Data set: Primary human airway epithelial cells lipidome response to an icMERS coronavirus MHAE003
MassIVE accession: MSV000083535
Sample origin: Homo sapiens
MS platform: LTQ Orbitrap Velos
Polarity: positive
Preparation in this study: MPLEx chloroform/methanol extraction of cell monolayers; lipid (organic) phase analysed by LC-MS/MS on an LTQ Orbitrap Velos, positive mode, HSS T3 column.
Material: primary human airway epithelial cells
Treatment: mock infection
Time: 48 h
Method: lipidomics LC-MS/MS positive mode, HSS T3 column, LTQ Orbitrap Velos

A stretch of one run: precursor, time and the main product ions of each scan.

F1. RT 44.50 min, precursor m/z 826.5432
  184.1388; 999
  185.0296; 35
  465.5636; 23
  504.5709; 25
  522.6071; 40
  544.3906; 40
  562.5040; 38
  619.8141; 30
  631.6041; 27
  641.8329; 190
  643.8295; 23
  686.9458; 24
  713.8439; 90
  714.8218; 107
  722.0226; 30
  724.3604; 28
  738.7993; 23
  739.7413; 57
  741.8035; 27
  744.8671; 25
  766.8337; 79
  767.8743; 86
  768.8762; 29
  790.8199; 55
  792.1458; 30
  792.9514; 37
  808.8435; 854
  809.9846; 27

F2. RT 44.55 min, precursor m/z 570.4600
  123.1169; 388
  124.1202; 146
  311.2947; 47
  312.2977; 71
  328.3211; 38
  329.3244; 64
  368.3526; 409
  369.3556; 999
  370.3589; 162
  395.3711; 52
  451.4334; 23
  570.4635; 233

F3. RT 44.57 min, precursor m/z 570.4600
  242.3036; 700
  286.3432; 131
  371.8998; 140
  450.7220; 718
  513.6270; 275
  514.6036; 156
  551.7047; 306
  552.7335; 999
  553.6853; 201

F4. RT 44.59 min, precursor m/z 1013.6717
  221.0711; 185
  526.8162; 282
  527.8083; 522
  591.4910; 258
  633.5018; 261
  657.2413; 301
  678.8574; 173
  731.8085; 189
  745.9930; 231
  749.4790; 215
  812.4669; 259
  818.7949; 268
  835.8090; 272
  865.9901; 476
  874.1720; 238
  877.8580; 287
  883.7201; 186
  893.8325; 274
  898.4607; 245
  902.0994; 705
  928.0879; 312
  937.8068; 220
  954.0604; 307
  978.1799; 197
  978.8280; 251
  995.4121; 509
  996.1185; 999
  997.0804; 280

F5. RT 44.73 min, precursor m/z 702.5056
  184.0982; 999
  364.4080; 50
  503.5537; 21
  639.5280; 22
  644.7580; 32
  683.8374; 24
  684.8102; 70
  685.7302; 45

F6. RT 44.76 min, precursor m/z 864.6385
  255.3143; 999
  255.9341; 115
  487.5044; 47
  515.5374; 37
  805.9279; 38
  847.0319; 52
  847.8828; 271

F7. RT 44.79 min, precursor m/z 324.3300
  86.1211; 502
  114.1138; 496
  123.1293; 999
  131.1585; 490
  139.0603; 421
  151.1780; 737
  156.1448; 581
  162.0748; 400
  198.1975; 433

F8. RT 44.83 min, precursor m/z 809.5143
  95.0490; 25
  123.1173; 30
  133.0861; 54
  146.9811; 93
  184.0732; 999
  185.0770; 108
  227.1998; 66
  255.2314; 146
  256.2337; 44
  283.2635; 132
  284.2682; 24
  311.2952; 52
  501.2372; 24
  541.4255; 52
  604.5358; 21
  626.5215; 53
  665.4139; 34
  735.4079; 27

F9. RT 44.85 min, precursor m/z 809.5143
  184.0435; 167
  227.2451; 87
  256.1937; 121
  283.3188; 249
  284.3055; 103
  453.4091; 186
  481.3603; 105
  496.7202; 84
  499.4667; 79
  624.8047; 109
  626.7924; 116
  650.6996; 65
  661.9935; 71
  668.8375; 195
  697.8658; 70
  704.0956; 116
  709.3188; 81
  724.7103; 464
  733.8914; 68
  735.7189; 135
  749.8383; 95
  750.8273; 484
  751.8816; 101
  759.7440; 82
  774.7736; 120
  791.9373; 999
  792.7755; 164
  800.9163; 385

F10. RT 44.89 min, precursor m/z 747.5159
  184.0730; 999
  185.0769; 115
  563.4649; 39
  564.4677; 211
  688.4651; 33

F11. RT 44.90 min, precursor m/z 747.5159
  184.1062; 409
  390.4780; 68
  391.4510; 138
  481.3968; 41
  507.5243; 40
  548.5359; 53
  562.6459; 233
  563.7158; 50
  564.6581; 146
  591.6576; 50
  592.7004; 41
  606.6855; 82
  615.7238; 46
  634.6496; 144
  635.7239; 206
  645.6946; 57
  646.7053; 37
  649.8788; 88
  687.7407; 371
  688.6848; 999
  689.7491; 152
  691.1135; 95
  704.6926; 53
  711.7926; 192
  715.9006; 91
  729.0123; 91
  729.8442; 625
  730.8806; 147

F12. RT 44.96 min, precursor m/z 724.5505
  184.1509; 999
  335.4059; 86
  361.3867; 99
  364.3818; 201
  386.4514; 26
  390.4096; 344
  541.6509; 42
  583.7332; 98
  625.7834; 25
  664.8783; 21
  665.6376; 275
  666.6885; 39
  705.8615; 40
  706.7574; 178
  707.7051; 41

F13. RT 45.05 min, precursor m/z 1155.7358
  409.3299; 150
  436.3936; 147
  540.6792; 296
  551.2042; 226
  589.7547; 127
  635.3851; 206
  702.9408; 336
  746.8483; 100
  771.8361; 111
  793.3040; 214
  807.9197; 309
  823.8137; 109
  831.5929; 93
  834.8580; 122
  842.9891; 186
  856.8655; 278
  859.8584; 236
  870.8585; 185
  904.0808; 102
  919.4406; 157
  952.8806; 181
  1059.0214; 155
  1059.8937; 441
  1061.9713; 181
  1093.0278; 88
  1097.9081; 147
  1112.5317; 262
  1138.1312; 999

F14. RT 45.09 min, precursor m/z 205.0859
  105.1234; 235
  135.1611; 845
  135.8537; 33
  161.1891; 168
  163.1364; 999
  188.2056; 626
  189.2121; 123

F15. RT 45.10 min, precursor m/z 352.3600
  123.1182; 264
  124.0658; 127
  128.1389; 86
  141.0675; 81
  204.2005; 124
  278.3366; 99
  293.3336; 89
  295.3153; 119
  307.3321; 193
  333.4015; 113
  335.3954; 999

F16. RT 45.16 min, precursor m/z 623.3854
  399.1355; 86
  455.1978; 614
  511.2608; 999
  567.3229; 237

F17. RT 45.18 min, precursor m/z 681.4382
  184.1378; 128
  227.2805; 106
  340.4013; 289
  341.4148; 279
  363.3115; 67
  422.4879; 45
  423.4561; 612
  424.4516; 999
  425.4757; 144
  541.6495; 63
  551.6513; 66
  568.6315; 57
  569.7002; 186
  605.0825; 44
  605.8727; 63
  607.7357; 60
  617.7333; 143
  621.7043; 73
  622.7796; 61
  623.7518; 155
  624.6848; 109
  625.5425; 235
  635.8126; 75
  636.7050; 62
  645.8051; 44
  662.7706; 221
  663.7217; 449
  664.7708; 119

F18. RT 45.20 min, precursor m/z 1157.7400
  255.3064; 999
  256.2835; 504
  375.4229; 22
  453.5438; 26
  886.9624; 50
  916.0452; 29
  1140.1652; 47
  1141.1274; 240

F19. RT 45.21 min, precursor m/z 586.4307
  119.0464; 173
  121.8854; 176
  123.1163; 225
  135.0248; 177
  166.1224; 767
  320.1237; 999
  340.3257; 251
  341.3214; 373
  342.3267; 376
  467.9579; 191
  474.2805; 363
  475.2274; 178
  514.4454; 227
  552.2323; 161
  568.5112; 216

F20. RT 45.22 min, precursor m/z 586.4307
  248.2643; 30
  320.2877; 617
  417.8581; 41
  440.4565; 30
  454.7712; 44
  455.6912; 38
  474.6599; 58
  484.6587; 87
  488.7843; 39
  493.7937; 49
  511.0532; 31
  512.5927; 48
  514.6147; 156
  523.7264; 60
  526.6302; 53
  527.7531; 63
  528.6535; 233
  529.5225; 60
  530.6732; 239
  540.7333; 33
  541.6375; 87
  543.6586; 45
  550.7599; 202
  551.6956; 75
  554.7649; 119
  567.9196; 391
  568.7261; 999
  569.6484; 610

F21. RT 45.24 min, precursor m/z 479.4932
  140.1512; 999
  423.4122; 96
  434.4380; 82
  460.6820; 31
  461.5663; 337
  462.5475; 64

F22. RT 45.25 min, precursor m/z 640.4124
  344.3668; 50
  351.4214; 54
  496.7573; 47
  508.6634; 44
  512.6866; 57
  522.6479; 73
  538.6589; 138
  542.7023; 46
  550.6774; 103
  552.7570; 53
  559.5956; 58
  564.7163; 68
  566.5768; 98
  568.8730; 65
  577.7936; 206
  580.7900; 145
  582.7197; 366
  583.7889; 99
  584.6266; 332
  594.9000; 61
  595.7886; 130
  596.8572; 103
  604.9504; 59
  605.7495; 47
  608.6595; 90
  621.7107; 204
  622.7712; 999
  623.6505; 651

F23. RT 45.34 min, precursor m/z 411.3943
  98.1308; 50
  115.0979; 999
  124.1235; 23
  127.0986; 48
  140.1393; 45
  153.1926; 121
  171.1900; 553
  185.1852; 528
  199.2354; 39
  200.1784; 334
  201.1516; 51
  216.9742; 39
  243.2337; 269
  267.3356; 28
  285.3480; 24
  299.3571; 25
  327.3620; 26
  328.3976; 48
  355.3783; 545
  380.4648; 27
  382.4577; 59
  393.4846; 591
  394.4786; 71

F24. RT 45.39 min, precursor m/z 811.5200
  184.2100; 905
  447.3742; 219
  473.4969; 171
  475.5658; 299
  483.3970; 239
  498.7506; 322
  499.4639; 259
  501.5038; 411
  544.7012; 180
  575.8390; 187
  626.8317; 189
  655.8964; 249
  672.7916; 167
  681.9270; 164
  699.6665; 649
  723.8553; 156
  724.9540; 152
  726.9020; 225
  734.5675; 168
  737.6896; 186
  751.8667; 187
  752.8284; 487
  753.9100; 417
  755.6390; 234
  765.0452; 153
  793.8390; 999
  794.9053; 906
  802.8080; 152

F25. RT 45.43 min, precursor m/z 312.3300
  311.2942; 133
  311.3318; 6
  312.1530; 6
  312.1879; 6
  312.2319; 236
  312.3258; 999

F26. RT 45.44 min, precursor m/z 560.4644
  251.2926; 166
  277.2987; 35
  332.3950; 31
  388.4607; 56
  448.4886; 999
  449.1838; 75
  476.5587; 42
  487.5963; 21
  502.7610; 45
  504.7000; 35
  541.6876; 95
  542.6678; 246
  543.6315; 81

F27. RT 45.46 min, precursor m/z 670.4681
  413.4859; 100
  515.5087; 37
  517.5408; 30
  519.5511; 110
  533.5016; 81
  607.6339; 97
  624.6776; 57
  625.5939; 999
  626.2120; 62

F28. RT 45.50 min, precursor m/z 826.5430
  184.1637; 505
  184.8243; 62
  309.7962; 59
  509.8242; 60
  514.0812; 102
  616.7112; 53
  617.6652; 100
  620.7415; 71
  641.8301; 189
  642.5450; 57
  643.7068; 68
  671.8583; 65
  685.7769; 120
  687.8281; 87
  708.9126; 64
  714.9812; 152
  724.9772; 179
  725.8688; 107
  726.8939; 102
  738.7247; 71
  766.7118; 87
  767.8286; 144
  770.8633; 61
  792.9282; 55
  798.6274; 69
  808.9305; 999
  809.9564; 92
  815.1627; 64

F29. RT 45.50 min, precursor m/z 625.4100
  201.1891; 49
  215.2191; 21
  231.1313; 22
  249.1740; 33
  251.2163; 107
  269.2393; 24
  341.2842; 80
  387.3474; 118
  411.4804; 94
  413.4940; 22
  503.5656; 82
  512.5515; 23
  513.5439; 30
  515.5560; 348
  517.5515; 430
  533.5319; 465
  568.5638; 82
  569.5629; 319
  606.8359; 42
  607.6229; 999
  608.3559; 91

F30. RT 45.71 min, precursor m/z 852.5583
  184.1439; 139
  278.2357; 112
  287.0237; 752
  521.3467; 82
  524.7105; 93
  575.7261; 147
  597.6542; 167
  625.6967; 97
  639.7803; 149
  657.7432; 157
  666.5707; 84
  667.8657; 143
  696.1154; 119
  710.4885; 216
  712.9974; 107
  724.7238; 111
  740.8657; 185
  765.8423; 305
  767.6281; 112
  789.7740; 86
  792.8850; 350
  793.8276; 347
  794.8297; 191
  811.1299; 240
  822.9093; 127
  834.8507; 999
  835.8291; 232
  840.8718; 121

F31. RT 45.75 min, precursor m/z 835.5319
  282.8094; 93
  285.1738; 86
  356.2759; 124
  357.3148; 134
  399.3663; 91
  455.3779; 95
  473.4461; 122
  478.7703; 96
  479.4614; 311
  481.4814; 227
  499.4697; 305
  553.4092; 98
  571.7266; 95
  575.7247; 290
  577.9668; 137
  650.7668; 111
  676.8019; 84
  694.8206; 135
  748.8223; 292
  750.8345; 289
  760.1949; 106
  776.0200; 259
  776.9885; 270
  777.9077; 144
  799.7190; 133
  800.9554; 113
  817.8143; 999
  818.9039; 137

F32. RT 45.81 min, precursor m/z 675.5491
  184.1219; 999
  657.7990; 129

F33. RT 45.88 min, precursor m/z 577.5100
  122.1373; 129
  123.1483; 177
  135.1610; 481
  136.1417; 201
  149.1924; 360
  151.1678; 158
  153.1886; 86
  219.2805; 310
  239.2988; 223
  293.3383; 282
  465.5511; 107
  484.6941; 133
  501.7698; 117
  502.6960; 999
  503.6731; 322
  517.7422; 92
  520.6774; 197
  521.5890; 137
  558.7433; 284
  559.7159; 446

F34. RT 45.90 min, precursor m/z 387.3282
  117.1559; 63
  135.1365; 39
  137.1744; 999
  153.1946; 348
  171.1875; 33
  183.2201; 33
  201.2419; 57
  250.1923; 68
  269.3205; 28
  331.2953; 127
  357.7810; 30
  369.4546; 944
  370.3199; 41

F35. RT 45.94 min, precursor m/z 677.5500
  124.9997; 25
  184.0732; 999
  185.0768; 273
  186.0776; 131

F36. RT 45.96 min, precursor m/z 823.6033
  123.1168; 141
  166.1590; 28
  202.1073; 104
  283.2632; 51
  284.1855; 200
  324.2169; 33
  340.3209; 999
  366.3362; 60
  402.2121; 111
  422.3992; 29
  583.4684; 23
  623.4988; 357
  705.5773; 33
  823.6035; 428

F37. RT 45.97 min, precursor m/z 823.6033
  202.2606; 22
  284.3174; 170
  340.4236; 524
  341.0609; 54
  402.3691; 151
  567.5484; 80
  583.6617; 52
  623.7172; 999
  649.7688; 33
  705.8052; 184
  723.8253; 133
  805.7059; 21

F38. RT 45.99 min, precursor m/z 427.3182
  111.1154; 85
  129.0973; 171
  149.1843; 115
  185.1692; 182
  203.2115; 86
  259.2817; 527
  269.2519; 999
  270.2332; 94
  299.8407; 124
  315.3846; 314
  353.4372; 508
  356.7552; 91
  372.2707; 126
  396.6953; 150
  410.4534; 239

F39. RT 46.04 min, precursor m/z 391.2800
  111.1170; 24
  137.1760; 27
  149.1180; 999
  167.1003; 242
  251.2938; 38
  261.1082; 185
  279.2644; 927
  280.1760; 50
  306.2555; 40
  307.3408; 41
  334.3148; 22
  374.4557; 26

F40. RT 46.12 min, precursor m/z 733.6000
  184.1033; 999
  326.3212; 44
  473.9618; 70
  512.4672; 63
  545.6987; 50
  547.7452; 71
  548.6170; 287
  550.2371; 50
  588.5306; 45
  591.7168; 81
  592.7074; 680
  636.0604; 49
  644.7128; 48
  655.8363; 54
  657.6592; 429
  658.8999; 62
  670.7087; 48
  675.6067; 611
  676.6881; 90
  678.1882; 67
  678.8995; 61
  692.8429; 46
  697.7128; 51
  701.9602; 54
  714.9365; 89
  715.8909; 420
  716.8066; 260
  722.3842; 53

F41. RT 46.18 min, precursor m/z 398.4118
  97.1014; 49
  102.0913; 92
  106.9111; 25
  109.1008; 27
  123.1170; 30
  226.0139; 27
  266.8246; 24
  268.2987; 44
  270.3148; 33
  272.2963; 41
  285.1611; 111
  286.1640; 192
  300.3253; 137
  310.3405; 28
  338.3425; 141
  341.2234; 68
  342.2270; 563
  350.3791; 108
  352.3109; 56
  352.3584; 52
  368.3881; 698
  370.4049; 42
  379.1473; 27
  380.3882; 999
  382.0365; 26

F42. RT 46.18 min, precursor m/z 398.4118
  299.3448; 23
  342.3944; 999
  343.3450; 22
  363.6530; 49

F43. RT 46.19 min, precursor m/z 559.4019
  149.1431; 27
  205.1958; 26
  348.8168; 23
  401.1735; 23
  417.7107; 29
  428.7175; 24
  437.6646; 31
  447.5291; 28
  457.8309; 25
  459.6840; 44
  460.7112; 35
  475.5199; 31
  491.7975; 29
  495.5070; 33
  502.8636; 884
  503.6786; 242
  512.8068; 81
  513.7455; 145
  515.7659; 70
  523.7825; 65
  525.7125; 24
  526.7341; 46
  527.6437; 42
  531.8356; 67
  540.7685; 291
  541.6476; 999
  542.5854; 189
  550.3804; 43

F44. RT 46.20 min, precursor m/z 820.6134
  227.2510; 738
  255.3185; 999
  481.3456; 29
  482.4156; 30
  487.4792; 24
  515.4837; 27
  803.6791; 420

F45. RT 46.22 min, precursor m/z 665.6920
  184.1606; 41
  341.2523; 155
  419.6612; 79
  427.4877; 34
  477.7459; 50
  492.7463; 44
  517.6175; 40
  533.7290; 59
  541.7614; 90
  550.7280; 62
  551.7838; 33
  552.9610; 111
  553.6944; 86
  568.1611; 57
  591.6627; 93
  605.8242; 180
  607.6693; 205
  608.7324; 190
  609.5692; 999
  610.5276; 51
  620.6751; 125
  629.6622; 76
  630.8386; 82
  633.8469; 45
  636.9185; 37
  637.9497; 35
  647.7409; 613
  648.7605; 220

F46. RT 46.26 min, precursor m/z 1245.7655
  281.2719; 135
  466.4556; 171
  643.5492; 156
  690.6134; 295
  710.7106; 320
  784.0328; 159
  838.9093; 154
  844.8733; 350
  872.1831; 187
  955.8177; 165
  983.9182; 313
  1001.6018; 193
  1006.9930; 390
  1042.9800; 708
  1043.9081; 313
  1059.1364; 163
  1070.0852; 275
  1088.3279; 360
  1095.0826; 344
  1104.0691; 244
  1116.1427; 461
  1133.4235; 400
  1134.3965; 258
  1182.9844; 135
  1185.1829; 436
  1187.1689; 167
  1227.6261; 242
  1228.3301; 999

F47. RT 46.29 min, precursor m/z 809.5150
  94.1249; 44
  95.0406; 41
  160.0962; 102
  161.1232; 45
  184.0732; 999
  185.0756; 127
  193.2005; 51
  212.1971; 43
  245.9631; 48
  258.9815; 47
  281.7652; 47
  494.0190; 51
  551.4503; 47
  702.7740; 49
  723.3807; 50

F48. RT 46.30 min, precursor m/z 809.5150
  184.2213; 316
  479.4312; 86
  496.5412; 115
  497.4133; 88
  499.7463; 85
  501.6980; 100
  572.0928; 88
  595.8317; 100
  624.7892; 447
  626.6093; 118
  652.0345; 88
  655.8552; 100
  667.8881; 125
  668.7662; 632
  696.8861; 133
  697.7933; 307
  698.7697; 157
  706.8280; 84
  707.8226; 81
  711.8306; 92
  724.6141; 133
  749.9574; 189
  750.8456; 442
  751.8396; 181
  764.6921; 84
  771.7968; 88
  791.8130; 999
  792.8325; 149

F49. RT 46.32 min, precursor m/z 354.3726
  103.1276; 999
  175.1877; 657
  267.1165; 85
  285.2377; 24

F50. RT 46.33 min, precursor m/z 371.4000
  116.9679; 134
  159.0149; 22
  171.1125; 38
  195.0359; 999
  196.0395; 24
  268.9498; 67
  285.0091; 34
  301.3289; 21
  310.9965; 89
  329.0070; 97
  353.0434; 41
  355.0692; 25

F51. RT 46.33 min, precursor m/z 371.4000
  99.1133; 28
  116.9538; 23
  147.1357; 62
  171.1831; 54
  195.1436; 133
  196.0509; 34
  203.2343; 97
  227.2856; 23
  259.2575; 250
  295.2214; 79
  311.3054; 76
  325.3896; 29
  329.1534; 453
  330.0608; 62
  352.6974; 24
  354.3768; 54
  355.2264; 999
  355.9754; 48
